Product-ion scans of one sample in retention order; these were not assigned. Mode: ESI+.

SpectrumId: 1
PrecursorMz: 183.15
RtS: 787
peak_mz: [98.9243, 105.0464, 119.1385, 123.0659, 137.0946, 138.0888, 139.1787, 140.0302, 140.9900, 141.8897, 147.0302, 151.1271, 153.0497, 155.0263, 162.1668, 164.9985, 166.1180, 168.0144]
y: [45, 47, 41, 140, 246, 61, 82, 29, 159, 571, 116, 113, 37, 278, 40, 999, 162, 63]

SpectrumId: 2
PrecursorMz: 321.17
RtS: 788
peak_mz: [215.0693, 221.2054, 247.2119, 249.1467, 257.1870, 259.0307, 261.0516, 267.0505, 273.1058, 275.1294, 276.1656, 277.1411, 279.0069, 285.1110, 289.0081, 293.0382, 303.1069, 304.2233]
y: [17, 21, 33, 18, 105, 29, 61, 35, 28, 162, 64, 58, 23, 165, 38, 37, 999, 48]

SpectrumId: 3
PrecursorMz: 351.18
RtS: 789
peak_mz: [262.9928, 273.1940, 287.1853, 289.1055, 291.1684, 297.0908, 303.1741, 304.0597, 305.1385, 306.2492, 307.1961, 308.0389, 314.9857, 319.1751, 323.1761, 332.1013, 333.0371, 334.0293]
y: [16, 25, 49, 56, 45, 37, 16, 17, 106, 42, 57, 22, 155, 33, 49, 74, 999, 76]

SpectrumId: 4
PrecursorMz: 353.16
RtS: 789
peak_mz: [250.3147, 269.1013, 277.2073, 289.1790, 289.9572, 292.9517, 294.9684, 299.1225, 307.0802, 308.0471, 309.1029, 310.1815, 317.1016, 325.1735, 334.1654, 335.0460, 336.0883, 344.4180]
y: [30, 24, 34, 40, 42, 70, 27, 23, 180, 72, 89, 53, 180, 55, 120, 999, 181, 27]

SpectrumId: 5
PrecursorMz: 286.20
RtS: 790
peak_mz: [186.0590, 206.1616, 214.1487, 224.2579, 226.1867, 227.0801, 240.0721, 241.0285, 243.0753, 244.0338, 245.2742, 250.0182, 250.8854, 254.0346, 258.0016, 268.0604, 269.0217, 272.1202]
y: [17, 12, 11, 17, 999, 28, 80, 64, 15, 21, 11, 34, 11, 27, 55, 259, 105, 19]

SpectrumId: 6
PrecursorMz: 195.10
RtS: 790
peak_mz: [88.9091, 95.0093, 122.9863, 132.9574, 134.9617, 136.9944, 138.0127, 138.9266, 149.0818, 151.1206, 153.0946, 153.9524, 159.0556, 162.9456, 167.0057, 177.0318, 178.0650, 180.1650]
y: [56, 104, 37, 59, 139, 703, 86, 308, 164, 80, 230, 50, 36, 56, 182, 999, 53, 45]

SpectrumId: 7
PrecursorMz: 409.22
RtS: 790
peak_mz: [302.7966, 309.1320, 313.1560, 319.2652, 321.1013, 327.0075, 329.1643, 345.0492, 345.9819, 349.0809, 355.3091, 362.9989, 364.1022, 365.1155, 373.1617, 377.2891, 391.1256, 392.0992]
y: [34, 28, 31, 33, 30, 42, 30, 64, 30, 46, 42, 187, 134, 87, 216, 34, 999, 104]

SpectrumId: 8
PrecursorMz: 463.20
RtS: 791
peak_mz: [230.9930, 373.1231, 383.1021, 399.0829, 400.1365, 401.2708, 404.4124, 409.2873, 416.3108, 417.0997, 418.3388, 419.1241, 426.0692, 427.0551, 435.2831, 444.2506, 445.1394, 446.1726]
y: [28, 25, 36, 31, 28, 56, 36, 36, 45, 197, 117, 123, 29, 274, 32, 370, 999, 143]

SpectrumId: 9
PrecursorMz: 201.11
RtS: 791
peak_mz: [114.0759, 128.9407, 130.9303, 137.0116, 142.0906, 145.0912, 154.9724, 156.1187, 156.9717, 158.9193, 159.9587, 165.0726, 173.0124, 182.9470, 184.0393, 186.2363, 189.0319, 192.0336]
y: [19, 36, 22, 319, 35, 43, 125, 20, 52, 135, 40, 48, 192, 999, 60, 19, 27, 28]

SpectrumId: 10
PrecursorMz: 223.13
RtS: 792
peak_mz: [134.9344, 148.1736, 149.1041, 151.1034, 153.1719, 159.0520, 162.9885, 165.0494, 167.1108, 177.0995, 179.1090, 181.0202, 187.0435, 193.9298, 195.0272, 204.0399, 205.0374, 205.9043]
y: [44, 26, 43, 65, 37, 48, 158, 47, 45, 224, 29, 105, 41, 35, 111, 38, 999, 37]

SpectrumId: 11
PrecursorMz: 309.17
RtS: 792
peak_mz: [227.1129, 231.0866, 235.2658, 245.0960, 247.1731, 249.0524, 250.9981, 263.0876, 264.0800, 265.0778, 266.2029, 267.1708, 273.1779, 277.0634, 281.1260, 290.2362, 291.1076, 291.9975]
y: [24, 29, 24, 64, 26, 75, 36, 107, 32, 45, 32, 50, 158, 36, 82, 68, 999, 72]

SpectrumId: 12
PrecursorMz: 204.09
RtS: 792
peak_mz: [120.9804, 125.9710, 128.9874, 130.0054, 137.9687, 144.0576, 144.8775, 155.0784, 158.0538, 159.0585, 161.0656, 161.9738, 163.0867, 167.9871, 171.9977, 175.9897, 186.0119, 187.0021]
y: [33, 503, 74, 18, 56, 158, 21, 36, 69, 57, 27, 46, 18, 382, 132, 184, 999, 170]

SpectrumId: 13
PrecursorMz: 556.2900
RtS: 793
peak_mz: [173.0471, 393.0833, 411.0464, 433.1618, 477.2229, 492.1652, 493.2882, 502.2095, 503.0586, 510.1369, 511.2769, 512.2502, 520.1943, 521.0629, 537.3523, 538.1458, 539.0993, 547.2203]
y: [181, 114, 246, 44, 122, 43, 60, 41, 50, 68, 69, 55, 79, 999, 105, 702, 398, 70]

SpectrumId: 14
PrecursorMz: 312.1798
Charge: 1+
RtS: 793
peak_mz: [221.9657, 226.2171, 242.2003, 246.0240, 248.9814, 250.1385, 252.2550, 264.0422, 266.1495, 267.0957, 268.2008, 269.0767, 275.9744, 276.9847, 284.3009, 285.3534, 294.1465, 295.0050]
y: [25, 34, 39, 45, 43, 43, 89, 67, 184, 321, 89, 29, 89, 149, 110, 25, 999, 399]

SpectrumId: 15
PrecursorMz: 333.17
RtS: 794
peak_mz: [223.0746, 227.2129, 241.1612, 245.1568, 255.1040, 269.1387, 271.1411, 273.1762, 279.2660, 287.0206, 288.1180, 289.1265, 291.0697, 297.0604, 301.1377, 305.2243, 315.0917, 316.0761]
y: [19, 20, 24, 21, 44, 31, 50, 49, 24, 176, 42, 68, 24, 106, 42, 49, 999, 91]

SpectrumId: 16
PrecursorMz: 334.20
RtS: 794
peak_mz: [110.9887, 129.0500, 161.1695, 180.1772, 206.2573, 232.9271, 256.0296, 270.1107, 272.1219, 273.9994, 288.1459, 289.0659, 290.1494, 298.1780, 302.0598, 306.1748, 316.1350, 317.1164]
y: [72, 39, 59, 49, 41, 979, 35, 60, 61, 33, 192, 69, 36, 117, 76, 97, 999, 132]

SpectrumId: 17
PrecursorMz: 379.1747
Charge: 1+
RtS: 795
peak_mz: [275.1204, 289.3010, 297.0957, 301.1179, 315.1912, 317.2437, 319.0755, 320.1018, 325.0957, 333.0887, 333.9510, 335.0947, 335.8720, 343.1653, 351.0985, 360.0465, 361.0048, 362.1872]
y: [25, 25, 35, 25, 65, 54, 52, 29, 29, 155, 89, 66, 29, 195, 52, 53, 999, 116]

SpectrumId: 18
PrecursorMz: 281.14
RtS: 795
peak_mz: [193.1513, 195.2230, 203.1815, 211.0211, 217.2475, 219.1334, 221.1629, 223.0562, 235.1100, 236.1601, 237.0809, 239.1376, 245.2609, 249.0077, 253.0823, 263.0593, 264.1063, 281.1377]
y: [35, 29, 46, 30, 72, 56, 59, 31, 180, 52, 61, 56, 155, 43, 82, 999, 71, 100]

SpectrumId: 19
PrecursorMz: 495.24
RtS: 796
peak_mz: [261.0897, 389.1520, 407.3727, 422.8048, 431.0558, 441.2341, 442.0427, 449.0784, 449.8146, 451.0941, 459.0993, 460.0139, 463.2395, 465.0587, 467.0306, 468.0055, 477.0791, 478.2291]
y: [44, 41, 29, 28, 33, 29, 35, 63, 57, 87, 182, 56, 34, 46, 39, 29, 999, 152]

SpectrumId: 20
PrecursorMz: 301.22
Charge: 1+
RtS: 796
peak_mz: [103.8834, 137.0051, 138.0847, 161.0129, 174.0494, 214.0997, 222.1850, 239.1050, 240.1064, 241.1671, 255.0452, 256.2013, 257.1192, 259.0807, 265.2613, 273.0667, 283.0891, 284.1417]
y: [21, 24, 45, 16, 77, 43, 20, 20, 999, 523, 46, 17, 29, 69, 41, 23, 304, 36]

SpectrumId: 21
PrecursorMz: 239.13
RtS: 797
peak_mz: [125.0138, 133.0454, 151.1365, 161.0490, 175.0683, 177.0207, 179.0237, 180.9022, 182.1416, 183.0153, 193.0635, 195.0411, 196.9987, 203.0640, 207.1295, 210.9818, 220.9884, 222.1435]
y: [35, 37, 35, 32, 69, 64, 158, 36, 63, 45, 129, 45, 97, 95, 31, 118, 999, 40]

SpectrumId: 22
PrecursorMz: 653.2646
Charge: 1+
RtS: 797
peak_mz: [303.0448, 458.2053, 514.2575, 532.0645, 571.1562, 572.8297, 591.2022, 596.3738, 599.2230, 608.8383, 609.3783, 616.4469, 617.1505, 617.7562, 622.1230, 634.1683, 635.2160, 636.1255]
y: [66, 106, 63, 166, 36, 36, 97, 32, 64, 62, 48, 37, 237, 36, 35, 57, 999, 167]

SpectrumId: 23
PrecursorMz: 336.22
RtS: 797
peak_mz: [117.0113, 118.9413, 176.1058, 190.1427, 234.1090, 250.2150, 273.9883, 276.1273, 290.1667, 290.9860, 292.1096, 294.1345, 300.1554, 301.1742, 308.0927, 317.3354, 318.1532, 319.0852]
y: [45, 112, 73, 166, 180, 59, 36, 392, 82, 103, 50, 999, 82, 39, 44, 45, 953, 239]

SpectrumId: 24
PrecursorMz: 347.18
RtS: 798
peak_mz: [156.0921, 174.1335, 214.1816, 267.0258, 269.1717, 283.0789, 284.9786, 287.1783, 293.2060, 301.1757, 302.0281, 303.0233, 311.1157, 315.0518, 319.2962, 328.0143, 329.1729, 330.0231]
y: [121, 999, 944, 31, 22, 52, 26, 31, 40, 100, 36, 53, 156, 24, 32, 36, 667, 46]

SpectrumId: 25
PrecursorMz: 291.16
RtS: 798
peak_mz: [197.1370, 203.2435, 209.1286, 213.0656, 217.2182, 219.1438, 227.2062, 228.9928, 231.0754, 233.2482, 245.0780, 247.1996, 249.0939, 255.1655, 259.0389, 263.2467, 273.0987, 274.0889]
y: [23, 32, 21, 24, 24, 30, 33, 41, 87, 27, 122, 71, 64, 129, 27, 84, 999, 62]

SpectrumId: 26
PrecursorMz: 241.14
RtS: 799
peak_mz: [141.0250, 157.0933, 165.0784, 177.0819, 181.1329, 183.1116, 187.1590, 195.0409, 196.1154, 196.9562, 198.1203, 199.0835, 199.8111, 205.0814, 209.0591, 213.1205, 222.9474, 224.1292]
y: [16, 15, 19, 17, 78, 22, 25, 163, 45, 34, 18, 39, 18, 59, 30, 80, 999, 32]

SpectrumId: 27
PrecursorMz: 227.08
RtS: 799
peak_mz: [135.0294, 149.0451, 153.8954, 154.8903, 157.1987, 167.0026, 167.9263, 170.9737, 181.1092, 182.1436, 183.0853, 184.9211, 191.2096, 195.0427, 199.0173, 200.1391, 209.0647, 210.0728]
y: [63, 45, 131, 409, 44, 128, 90, 80, 85, 53, 43, 42, 69, 45, 117, 176, 999, 75]

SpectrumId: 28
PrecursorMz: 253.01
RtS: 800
peak_mz: [106.9037, 124.9661, 165.1762, 189.1956, 193.1880, 195.1640, 197.0789, 206.1097, 207.0770, 209.1426, 210.1841, 211.1177, 217.0046, 224.0981, 225.1317, 234.1371, 235.0788, 236.0869]
y: [496, 155, 23, 38, 43, 43, 42, 43, 109, 45, 38, 36, 89, 33, 35, 185, 999, 27]

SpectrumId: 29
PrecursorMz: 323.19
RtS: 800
peak_mz: [197.0806, 231.2119, 235.1084, 245.1848, 249.0197, 253.0695, 259.1145, 263.0353, 269.0237, 276.9047, 278.1376, 278.9282, 280.1227, 280.9894, 287.0398, 292.0396, 305.0385, 306.0240]
y: [26, 27, 40, 36, 35, 34, 93, 59, 27, 153, 56, 61, 27, 29, 174, 30, 999, 53]

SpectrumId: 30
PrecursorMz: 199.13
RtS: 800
peak_mz: [80.9395, 82.9904, 93.0077, 97.0326, 110.9291, 121.0810, 125.1608, 139.1791, 143.1268, 153.0278, 157.0919, 157.9964, 163.0160, 167.1563, 171.0288, 181.0362, 181.9338, 199.1333]
y: [29, 25, 24, 23, 26, 31, 26, 41, 24, 53, 25, 45, 53, 21, 63, 999, 26, 332]

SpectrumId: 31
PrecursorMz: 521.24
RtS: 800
peak_mz: [287.0668, 423.1512, 433.1254, 439.1232, 448.5228, 459.2450, 463.3629, 467.1867, 475.1183, 476.2720, 477.2335, 478.1803, 485.1659, 486.0963, 489.3628, 502.3310, 503.0895, 504.1965]
y: [32, 35, 40, 46, 34, 105, 32, 50, 114, 58, 132, 73, 182, 86, 34, 281, 999, 180]

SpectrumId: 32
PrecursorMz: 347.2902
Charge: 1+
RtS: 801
peak_mz: [113.9972, 138.0916, 156.0802, 157.0641, 174.0748, 175.0735, 214.1582, 215.1846, 302.2711, 330.1699, 331.1174]
y: [14, 14, 108, 22, 999, 179, 983, 242, 10, 70, 11]

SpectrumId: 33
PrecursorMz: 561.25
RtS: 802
peak_mz: [345.1678, 415.2160, 433.1780, 434.3673, 473.2582, 487.2526, 497.0401, 498.2039, 499.2306, 514.8618, 516.2440, 517.1422, 524.2462, 525.0405, 542.3777, 543.1586, 544.0312, 552.6222]
y: [58, 148, 186, 59, 143, 40, 95, 40, 44, 60, 58, 131, 54, 215, 322, 999, 164, 47]

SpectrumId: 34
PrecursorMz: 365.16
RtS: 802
peak_mz: [215.0711, 225.2504, 251.1879, 260.1567, 261.1823, 301.1820, 305.1287, 311.0754, 318.9167, 320.1616, 321.0995, 323.0695, 328.1263, 329.0204, 346.2782, 347.0349, 347.9816, 365.1572]
y: [25, 20, 22, 43, 20, 55, 60, 31, 120, 68, 28, 34, 26, 187, 110, 999, 68, 36]

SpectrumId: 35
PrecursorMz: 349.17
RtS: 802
peak_mz: [156.0367, 157.1277, 174.1190, 175.0430, 176.1925, 214.1848, 215.1081, 216.1226, 285.0854, 286.8991, 289.1696, 303.1070, 304.1058, 305.0178, 313.1109, 330.1462, 331.0924, 332.0239]
y: [90, 91, 708, 789, 72, 545, 999, 105, 37, 19, 23, 88, 19, 27, 98, 27, 559, 46]

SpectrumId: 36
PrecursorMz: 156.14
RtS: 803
peak_mz: [85.9711, 96.0097, 97.9535, 100.0089, 110.0227, 112.0580, 113.9116, 125.9693, 128.0990, 138.0034, 138.9999]
y: [999, 15, 20, 50, 103, 31, 276, 20, 39, 308, 53]

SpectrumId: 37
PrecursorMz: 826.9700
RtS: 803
peak_mz: [325.2096, 432.9667, 650.8342, 657.5021, 709.0432, 722.3192, 746.3895, 768.9719, 776.9318, 780.7003, 782.3107, 783.3196, 785.2946, 790.5292, 791.2255, 808.1403, 808.8856, 809.4165]
y: [56, 58, 86, 62, 84, 76, 62, 71, 69, 132, 437, 84, 76, 170, 217, 999, 573, 478]

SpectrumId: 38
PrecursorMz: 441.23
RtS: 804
peak_mz: [337.3091, 367.2709, 369.1723, 377.1057, 377.8302, 379.1498, 381.1614, 394.2717, 395.1505, 396.1927, 397.2992, 405.3204, 413.1328, 414.0607, 422.2370, 423.0810, 424.0448, 432.0408]
y: [29, 46, 32, 71, 28, 49, 61, 40, 160, 75, 98, 154, 60, 30, 119, 999, 194, 29]

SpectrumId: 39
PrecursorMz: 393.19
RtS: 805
peak_mz: [265.1992, 305.0911, 310.9983, 315.1501, 321.1988, 329.2112, 333.1316, 339.2415, 345.2600, 347.0781, 349.1840, 350.2118, 357.1259, 361.0742, 365.0799, 374.2497, 375.1149, 376.0871]
y: [46, 39, 38, 35, 22, 39, 40, 21, 23, 82, 24, 54, 200, 21, 20, 34, 999, 181]

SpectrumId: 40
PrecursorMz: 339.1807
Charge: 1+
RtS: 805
peak_mz: [247.1677, 249.2184, 262.9750, 265.1781, 275.0245, 278.1902, 279.1335, 285.1655, 293.0647, 294.0426, 295.1612, 297.1353, 303.0764, 306.9453, 311.1581, 320.1641, 320.9753, 322.0274]
y: [24, 22, 28, 24, 38, 19, 58, 20, 129, 58, 62, 41, 168, 28, 55, 31, 999, 121]

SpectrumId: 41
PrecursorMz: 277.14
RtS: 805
peak_mz: [204.0573, 204.9864, 206.1425, 213.1255, 215.1867, 216.2354, 217.0463, 218.1027, 218.9876, 231.0161, 231.9704, 233.1092, 234.0734, 241.0519, 249.0528, 258.2533, 259.1193, 260.0236]
y: [706, 260, 30, 41, 37, 28, 117, 79, 26, 227, 51, 999, 361, 131, 130, 28, 938, 49]

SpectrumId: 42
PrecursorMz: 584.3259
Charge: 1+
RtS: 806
peak_mz: [217.0733, 261.0281, 279.1014, 305.2418, 323.1425, 411.0002, 433.2701, 477.1841, 521.2145, 539.0996, 540.0663, 540.9822, 548.2790, 549.0653, 565.1344, 566.0371, 566.7512, 567.2549]
y: [45, 323, 85, 146, 109, 68, 357, 87, 999, 380, 110, 68, 100, 112, 44, 805, 156, 293]

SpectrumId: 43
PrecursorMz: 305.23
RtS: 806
peak_mz: [231.0516, 233.1935, 241.0519, 243.2199, 245.1628, 251.1455, 256.9127, 259.0540, 260.0733, 261.1116, 263.1194, 269.0995, 272.9616, 275.1121, 277.1797, 286.3441, 287.0309, 288.1364]
y: [44, 31, 44, 37, 44, 73, 30, 172, 49, 77, 51, 855, 47, 23, 77, 28, 999, 88]

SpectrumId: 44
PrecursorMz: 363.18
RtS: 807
peak_mz: [261.1483, 271.1201, 276.9767, 283.1726, 285.1282, 299.1155, 301.1959, 303.0377, 309.1718, 317.0015, 318.1196, 319.2119, 327.1140, 331.0184, 335.1195, 344.1383, 345.0760, 346.0525]
y: [34, 22, 22, 27, 30, 70, 45, 66, 24, 161, 23, 38, 129, 25, 28, 82, 999, 96]

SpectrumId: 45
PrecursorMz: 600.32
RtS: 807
peak_mz: [261.1803, 349.1631, 389.1050, 455.2180, 477.1459, 519.7390, 528.7858, 538.1122, 554.0966, 556.1443, 557.2136, 564.1354, 565.1447, 581.2844, 582.0167, 582.5362, 583.1107, 591.3876]
y: [77, 140, 74, 178, 62, 74, 71, 105, 62, 182, 99, 130, 941, 66, 999, 399, 805, 78]

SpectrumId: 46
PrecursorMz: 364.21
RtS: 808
peak_mz: [110.9499, 128.9941, 161.0730, 202.1632, 214.8018, 232.9724, 236.0072, 244.0603, 260.1284, 300.1812, 318.1267, 319.0390, 320.2661, 328.1241, 329.0226, 345.2833, 346.1158, 347.1609]
y: [154, 35, 70, 52, 39, 914, 75, 41, 63, 46, 158, 130, 53, 106, 53, 89, 999, 290]

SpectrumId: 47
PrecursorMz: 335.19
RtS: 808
peak_mz: [207.1171, 229.0993, 243.1241, 247.0207, 255.1764, 257.1284, 271.0877, 273.1071, 275.0900, 281.3039, 289.0371, 291.1806, 293.1735, 299.1052, 303.1594, 307.1558, 317.0589, 318.0393]
y: [20, 20, 19, 38, 22, 28, 79, 34, 52, 27, 173, 56, 33, 137, 43, 44, 999, 69]

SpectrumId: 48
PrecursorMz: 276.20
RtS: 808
peak_mz: [162.1448, 204.1120, 205.0798, 206.0784, 214.2096, 218.1224, 220.0645, 227.9662, 230.0455, 232.0938, 233.0662, 234.1117, 240.1236, 248.0991, 249.0768, 255.0967, 258.0682, 259.0048]
y: [17, 665, 58, 30, 24, 150, 27, 17, 135, 110, 711, 223, 18, 56, 21, 17, 999, 75]

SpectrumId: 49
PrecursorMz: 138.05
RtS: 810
peak_mz: [81.9755, 95.0437, 95.9362, 108.8624, 110.0245, 111.0397, 119.9085]
y: [64, 36, 999, 17, 208, 48, 446]

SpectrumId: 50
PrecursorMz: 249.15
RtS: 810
peak_mz: [144.9276, 161.1926, 162.9768, 171.1718, 175.1282, 185.0125, 187.1080, 189.1127, 190.8824, 193.1136, 203.0959, 205.1833, 206.9809, 213.0700, 221.0577, 230.0501, 231.0417, 232.0558]
y: [37, 38, 49, 48, 51, 71, 38, 149, 107, 50, 175, 44, 128, 68, 151, 35, 999, 61]

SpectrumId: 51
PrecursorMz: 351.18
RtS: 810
peak_mz: [223.0849, 227.2262, 273.1750, 275.2695, 287.0519, 289.1519, 291.0616, 295.0685, 297.0027, 305.1389, 306.1798, 306.9682, 309.0790, 315.0664, 319.2332, 322.9935, 333.0571, 334.1828]
y: [30, 19, 23, 23, 86, 23, 60, 25, 39, 133, 82, 39, 19, 219, 18, 39, 999, 64]

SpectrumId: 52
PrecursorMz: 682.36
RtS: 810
peak_mz: [560.2296, 584.2374, 592.2952, 594.1775, 602.2409, 603.3170, 609.2065, 619.9709, 626.7144, 637.3428, 638.4232, 644.1514, 646.2881, 647.1387, 663.3483, 664.1790, 665.1100, 672.8694]
y: [38, 79, 52, 42, 83, 69, 38, 47, 53, 127, 112, 43, 180, 49, 80, 999, 230, 76]

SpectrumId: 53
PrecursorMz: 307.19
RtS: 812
peak_mz: [164.8969, 215.1136, 229.2118, 232.1651, 243.0170, 245.1426, 247.1754, 253.1742, 261.1095, 262.1845, 263.1386, 265.1516, 271.1791, 275.0488, 279.1471, 288.3187, 289.0803, 290.1467]
y: [24, 31, 24, 25, 50, 35, 47, 29, 173, 74, 32, 30, 111, 32, 51, 49, 999, 80]

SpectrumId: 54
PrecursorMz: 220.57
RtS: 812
peak_mz: [137.0621, 159.1713, 161.1137, 163.0178, 164.1820, 165.0376, 174.0756, 175.0552, 176.1173, 177.0726, 178.1013, 179.0362, 187.9920, 191.0387, 192.0818, 193.0701, 202.0316, 203.0344]
y: [46, 56, 73, 216, 31, 35, 83, 190, 47, 50, 86, 281, 51, 42, 135, 109, 532, 999]

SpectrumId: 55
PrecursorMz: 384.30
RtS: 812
peak_mz: [260.9704, 269.2530, 270.1498, 279.1781, 297.1946, 306.1753, 321.1209, 324.1935, 338.0837, 339.0703, 340.2883, 341.2522, 348.0838, 348.9887, 352.0171, 356.2183, 366.1035, 367.0596]
y: [47, 33, 35, 34, 33, 55, 155, 41, 112, 198, 141, 93, 98, 148, 37, 44, 999, 855]

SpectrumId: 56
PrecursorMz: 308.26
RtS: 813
peak_mz: [97.9695, 115.8834, 151.9856, 169.9925, 172.1213, 184.0030, 222.1684, 238.1824, 240.1050, 248.1297, 250.1736, 262.0903, 263.0853, 266.1814, 276.0813, 280.1309, 290.0554, 291.1353]
y: [312, 642, 66, 127, 57, 911, 184, 63, 138, 66, 113, 125, 257, 98, 70, 59, 999, 427]

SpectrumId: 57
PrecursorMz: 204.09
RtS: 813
peak_mz: [125.9299, 138.1495, 144.0164, 151.1641, 156.0664, 158.0050, 159.1442, 160.0800, 161.0158, 162.1319, 167.9964, 172.1674, 174.1780, 176.1115, 186.0177, 187.0372, 189.0834, 191.9687]
y: [475, 121, 60, 11, 13, 32, 11, 38, 12, 105, 428, 31, 12, 139, 999, 49, 56, 15]

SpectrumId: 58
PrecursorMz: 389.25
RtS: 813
peak_mz: [301.1976, 307.1967, 309.1259, 311.0587, 315.3907, 325.1598, 326.3185, 327.0125, 329.1929, 331.2219, 335.2937, 343.1917, 345.1339, 346.2163, 353.0896, 361.1191, 371.1306, 372.0421]
y: [40, 45, 45, 46, 38, 72, 35, 61, 89, 75, 33, 127, 98, 38, 199, 38, 999, 79]

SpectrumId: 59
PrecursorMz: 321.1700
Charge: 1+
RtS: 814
peak_mz: [229.1468, 233.1451, 237.1577, 239.0391, 243.0998, 247.0355, 257.1997, 261.1442, 263.1597, 265.1244, 267.1711, 275.1244, 277.2496, 279.1390, 285.0794, 289.1733, 303.1014, 304.0053]
y: [34, 32, 41, 46, 37, 65, 78, 92, 35, 51, 50, 182, 62, 48, 159, 56, 999, 71]

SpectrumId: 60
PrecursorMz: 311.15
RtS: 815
peak_mz: [187.1212, 213.1337, 223.1563, 233.1137, 237.1033, 238.1523, 247.1154, 251.1310, 253.1032, 265.0363, 265.9543, 266.9618, 268.0834, 269.1418, 275.0169, 283.0543, 293.0450, 294.1130]
y: [22, 26, 27, 34, 44, 21, 28, 110, 40, 157, 53, 25, 21, 69, 104, 88, 999, 30]

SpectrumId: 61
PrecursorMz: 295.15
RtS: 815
peak_mz: [166.9500, 213.0370, 217.0480, 219.0224, 221.1324, 223.1945, 231.1842, 233.1698, 235.1206, 249.1364, 251.2268, 253.1609, 259.0532, 263.0963, 267.0897, 276.0968, 277.1307, 277.9921]
y: [35, 19, 21, 26, 28, 24, 48, 39, 80, 145, 39, 49, 208, 36, 48, 69, 999, 53]

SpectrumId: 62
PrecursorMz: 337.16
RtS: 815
peak_mz: [187.1745, 235.2001, 263.1717, 272.9817, 274.9985, 277.0561, 291.0759, 292.1353, 293.2213, 294.2117, 295.0510, 295.9651, 301.0309, 304.9913, 309.1907, 318.3902, 319.1028, 320.2150]
y: [24, 31, 32, 48, 42, 62, 138, 43, 69, 45, 44, 29, 174, 51, 60, 24, 999, 85]

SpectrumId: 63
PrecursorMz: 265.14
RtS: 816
peak_mz: [149.1073, 154.9659, 177.0896, 180.9836, 187.0770, 191.1870, 201.0499, 205.1229, 207.1488, 209.0576, 219.1071, 220.0315, 221.0203, 223.0877, 229.0200, 237.1697, 247.0761, 248.0007]
y: [87, 50, 30, 134, 56, 43, 47, 108, 34, 42, 140, 40, 74, 110, 109, 111, 999, 69]

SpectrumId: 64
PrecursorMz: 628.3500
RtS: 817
peak_mz: [261.1122, 304.9990, 323.1457, 419.3463, 477.2866, 521.2590, 565.2023, 568.5107, 575.1142, 583.1359, 584.1539, 585.0557, 591.8624, 592.6093, 593.3195, 609.9167, 610.4169, 611.1083]
y: [144, 632, 108, 101, 344, 168, 999, 119, 155, 243, 214, 141, 145, 234, 188, 888, 937, 625]

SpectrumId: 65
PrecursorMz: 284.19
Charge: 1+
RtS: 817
peak_mz: [213.9357, 219.9743, 224.1958, 226.1042, 238.0492, 238.9759, 240.0130, 240.9152, 242.1624, 248.0815, 249.0226, 252.1041, 254.2489, 255.9898, 265.1935, 266.0772, 266.9860, 284.1929]
y: [16, 15, 17, 20, 75, 999, 41, 18, 24, 27, 35, 28, 18, 27, 30, 469, 260, 101]

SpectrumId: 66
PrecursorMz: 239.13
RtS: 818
peak_mz: [125.1069, 137.0481, 138.9440, 152.9722, 154.9814, 161.0677, 162.9698, 175.1449, 177.0829, 179.0312, 181.1461, 182.9855, 193.0925, 195.1296, 196.9670, 203.0463, 210.9659, 220.9977]
y: [27, 86, 19, 94, 28, 46, 34, 27, 24, 112, 40, 14, 94, 21, 191, 66, 77, 999]

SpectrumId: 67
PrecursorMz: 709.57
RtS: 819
peak_mz: [421.4503, 460.4481, 505.4367, 556.2560, 627.0770, 629.1861, 634.0894, 665.2287, 666.2598, 673.3264, 674.0825, 677.3266, 687.7695, 690.5547, 691.1987, 692.1042, 693.2166, 699.7519]
y: [51, 43, 43, 53, 48, 42, 38, 223, 54, 224, 42, 52, 40, 76, 999, 317, 78, 72]

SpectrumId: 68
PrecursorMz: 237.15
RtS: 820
peak_mz: [109.0654, 121.0476, 133.0709, 135.0596, 159.0548, 161.1848, 163.0338, 173.1849, 175.2232, 176.9744, 179.0127, 180.9943, 191.0226, 192.9715, 195.0067, 201.1103, 209.0806, 219.0442]
y: [35, 57, 35, 36, 588, 34, 85, 81, 40, 337, 48, 237, 192, 45, 83, 102, 86, 999]

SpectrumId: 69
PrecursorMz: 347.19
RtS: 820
peak_mz: [174.0510, 214.0609, 241.0420, 249.1156, 268.9659, 272.9951, 275.0100, 283.1815, 285.2051, 287.0596, 301.0901, 302.1750, 303.2506, 311.1460, 315.1536, 319.1504, 329.0914, 330.0605]
y: [58, 86, 29, 22, 38, 38, 32, 54, 42, 66, 119, 44, 45, 140, 23, 42, 999, 58]

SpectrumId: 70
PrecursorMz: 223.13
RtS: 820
peak_mz: [137.0326, 139.0116, 146.9209, 149.0512, 153.0399, 159.0370, 163.0313, 165.0670, 167.1358, 177.0333, 178.0351, 179.0568, 181.0337, 187.1207, 195.1463, 204.0155, 205.0674, 205.9969]
y: [27, 34, 26, 40, 34, 47, 141, 93, 50, 223, 41, 47, 102, 36, 108, 49, 999, 47]

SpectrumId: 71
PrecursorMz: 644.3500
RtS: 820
peak_mz: [261.0828, 393.2011, 477.3629, 499.2383, 516.1647, 521.2206, 565.1172, 570.1849, 582.5908, 583.5262, 590.5214, 598.0590, 600.0789, 600.6616, 608.2985, 609.1828, 626.1683, 627.0781]
y: [87, 79, 57, 113, 59, 88, 128, 74, 57, 63, 72, 69, 107, 68, 165, 752, 999, 707]

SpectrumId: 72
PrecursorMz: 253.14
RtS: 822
peak_mz: [147.0429, 165.0588, 176.2022, 179.0309, 183.1590, 189.1645, 193.0023, 195.0663, 197.1547, 207.0355, 209.1449, 211.2088, 217.0313, 221.0326, 225.1465, 234.2444, 235.1163, 236.0314]
y: [32, 47, 25, 28, 36, 40, 78, 41, 40, 131, 58, 30, 121, 41, 58, 31, 999, 82]

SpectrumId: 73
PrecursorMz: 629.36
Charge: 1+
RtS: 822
peak_mz: [305.1036, 306.2181, 338.0746, 349.1982, 389.1662, 433.3417, 434.0164, 523.2572, 565.2725, 566.2891, 583.0469, 583.9478, 585.2339, 593.1941, 594.0735, 610.0480, 611.0758, 612.2274]
y: [66, 71, 55, 49, 92, 74, 45, 56, 176, 408, 74, 91, 84, 273, 203, 44, 999, 310]

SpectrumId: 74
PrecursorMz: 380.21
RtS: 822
peak_mz: [115.9755, 119.0326, 190.0484, 220.2290, 233.1173, 234.1070, 276.0917, 294.1463, 317.1881, 334.1345, 335.0305, 336.2045, 337.0665, 338.1343, 344.9581, 352.0284, 362.1162, 362.9978]
y: [97, 86, 111, 50, 71, 308, 811, 60, 104, 117, 173, 96, 57, 682, 138, 54, 999, 488]

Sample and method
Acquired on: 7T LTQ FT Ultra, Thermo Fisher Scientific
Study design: Dissolved organic matter in reef seawater was profiled to test how sponge metabolism changes its composition. Seawater entering (inhalant) and exiting (exhalent) two Caribbean sponge species was compared with off reef seawater.
Sample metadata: run type: pooled QC; method: reverse phase LC, positive ESI, FT-ICR
Data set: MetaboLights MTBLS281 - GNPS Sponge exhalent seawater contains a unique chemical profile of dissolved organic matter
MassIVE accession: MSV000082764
